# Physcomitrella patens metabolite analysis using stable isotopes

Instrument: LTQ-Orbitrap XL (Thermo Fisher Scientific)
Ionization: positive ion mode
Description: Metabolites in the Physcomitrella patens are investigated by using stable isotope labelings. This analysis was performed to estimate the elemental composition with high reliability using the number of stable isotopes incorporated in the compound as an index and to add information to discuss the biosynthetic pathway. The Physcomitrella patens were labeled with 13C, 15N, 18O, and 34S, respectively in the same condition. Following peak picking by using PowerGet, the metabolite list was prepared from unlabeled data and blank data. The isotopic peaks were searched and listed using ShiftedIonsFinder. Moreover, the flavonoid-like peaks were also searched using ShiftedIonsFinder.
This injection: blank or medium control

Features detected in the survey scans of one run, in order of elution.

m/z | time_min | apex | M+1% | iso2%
570.437 | 47.28 | 6.5e3 | - | -
878.283 | 47.28 | 6.3e3 | - | -
213.148 | 47.28 | 5.8e3 | - | -
414.249 | 47.28 | 5.6e3 | - | -
496.275 | 47.28 | 5.6e3 | - | -
602.463 | 47.28 | 5.4e3 | - | -
353.233 | 47.28 | 5.2e3 | - | -
578.431 | 47.28 | 5.2e3 | - | -
306.191 | 47.28 | 5.1e3 | - | -
516.281 | 47.28 | 5.0e3 | - | -
406.207 | 47.28 | 4.9e3 | - | -
356.280 | 47.28 | 4.5e3 | - | -
253.143 | 47.28 | 4.3e3 | - | -
526.322 | 47.28 | 4.3e3 | - | -
382.223 | 47.32 | 6.8e3 | - | -
267.232 | 47.32 | 6.0e3 | - | -
338.349 | 47.36 | 1.3e4 | - | -
338.332 | 47.36 | 1.0e4 | - | -
484.312 | 47.36 | 8.5e3 | - | -
521.136 | 47.36 | 8.3e3 | - | -
188.624 | 47.36 | 7.6e3 | - | -
539.146 | 47.36 | 7.4e3 | - | -
602.354 | 47.36 | 7.2e3 | - | -
622.343 | 47.36 | 7.1e3 | - | -
266.233 | 47.36 | 7.0e3 | - | -
188.635 | 47.36 | 7.0e3 | - | -
674.411 | 47.36 | 6.9e3 | - | -
558.328 | 47.36 | 6.8e3 | - | -
636.359 | 47.36 | 6.2e3 | - | -
704.458 | 47.36 | 6.1e3 | - | -
722.432 | 47.36 | 5.8e3 | - | -
554.317 | 47.36 | 5.8e3 | - | -
512.395 | 47.36 | 5.6e3 | - | -
215.127 | 47.36 | 5.5e3 | - | -
648.359 | 47.36 | 5.5e3 | - | -
700.463 | 47.36 | 5.3e3 | - | -
644.473 | 47.36 | 5.0e3 | - | -
289.165 | 47.36 | 5.0e3 | - | -
188.607 | 47.36 | 4.7e3 | - | -
642.421 | 47.36 | 4.5e3 | - | -
188.654 | 47.36 | 4.3e3 | - | -
675.676 | 47.40 | 6.4e3 | - | -
338.357 | 47.44 | 6.0e3 | - | -
325.274 | 47.44 | 6.0e3 | - | -
338.351 | 47.48 | 9.9e3 | - | -
309.279 | 47.52 | 9.8e3 | - | -
650.627 | 47.52 | 8.2e3 | - | -
376.197 | 47.52 | 5.4e3 | - | -
137.096 | 47.56 | 9.4e3 | - | -
259.190 | 47.56 | 8.6e3 | - | -
295.191 | 47.56 | 6.6e3 | - | -
583.207 | 47.56 | 6.2e3 | - | -
642.458 | 47.56 | 6.1e3 | - | -
273.168 | 47.56 | 5.3e3 | - | -
678.406 | 47.56 | 5.3e3 | - | -
648.432 | 47.56 | 5.0e3 | - | -
426.234 | 47.56 | 4.7e3 | - | -
200.972 | 47.56 | 4.2e3 | - | -
198.358 | 47.60 | 9.8e3 | - | -
528.353 | 47.60 | 7.1e3 | - | -
188.618 | 47.60 | 7.0e3 | - | -
188.632 | 47.60 | 6.7e3 | - | -
552.302 | 47.60 | 6.6e3 | - | -
690.442 | 47.60 | 6.4e3 | - | -
188.644 | 47.60 | 6.2e3 | - | -
110.020 | 47.60 | 6.1e3 | - | -
188.615 | 47.60 | 6.0e3 | - | -
188.612 | 47.60 | 5.8e3 | - | -
211.133 | 47.60 | 5.7e3 | - | -
732.489 | 47.60 | 5.4e3 | - | -
484.400 | 47.60 | 5.2e3 | - | -
188.650 | 47.60 | 5.1e3 | - | -
267.159 | 47.60 | 4.7e3 | - | -
406.207 | 47.60 | 4.2e3 | - | -
520.138 | 47.64 | 1.3e4 | - | -
419.316 | 47.64 | 1.1e4 | - | -
515.328 | 47.64 | 1.1e4 | - | -
634.416 | 47.64 | 8.5e3 | - | -
368.425 | 47.64 | 8.5e3 | - | -
188.626 | 47.64 | 7.8e3 | - | -
396.223 | 47.64 | 7.4e3 | - | -
188.629 | 47.64 | 7.2e3 | - | -
188.621 | 47.64 | 7.0e3 | - | -
384.311 | 47.64 | 7.0e3 | - | -
188.641 | 47.64 | 6.4e3 | - | -
560.307 | 47.64 | 6.4e3 | - | -
704.422 | 47.64 | 6.0e3 | - | -
188.610 | 47.64 | 5.6e3 | - | -
188.647 | 47.64 | 5.3e3 | - | -
620.437 | 47.64 | 5.1e3 | - | -
678.443 | 47.64 | 4.8e3 | - | -
411.311 | 47.64 | 4.7e3 | - | -
644.400 | 47.64 | 4.3e3 | - | -
732.453 | 47.73 | 5.4e3 | - | -
398.239 | 47.77 | 5.6e3 | - | -
198.356 | 47.81 | 9.7e3 | - | -
662.375 | 47.81 | 7.0e3 | - | -
559.367 | 47.81 | 5.7e3 | - | -
510.327 | 47.81 | 5.4e3 | - | -
514.302 | 47.81 | 5.3e3 | - | -
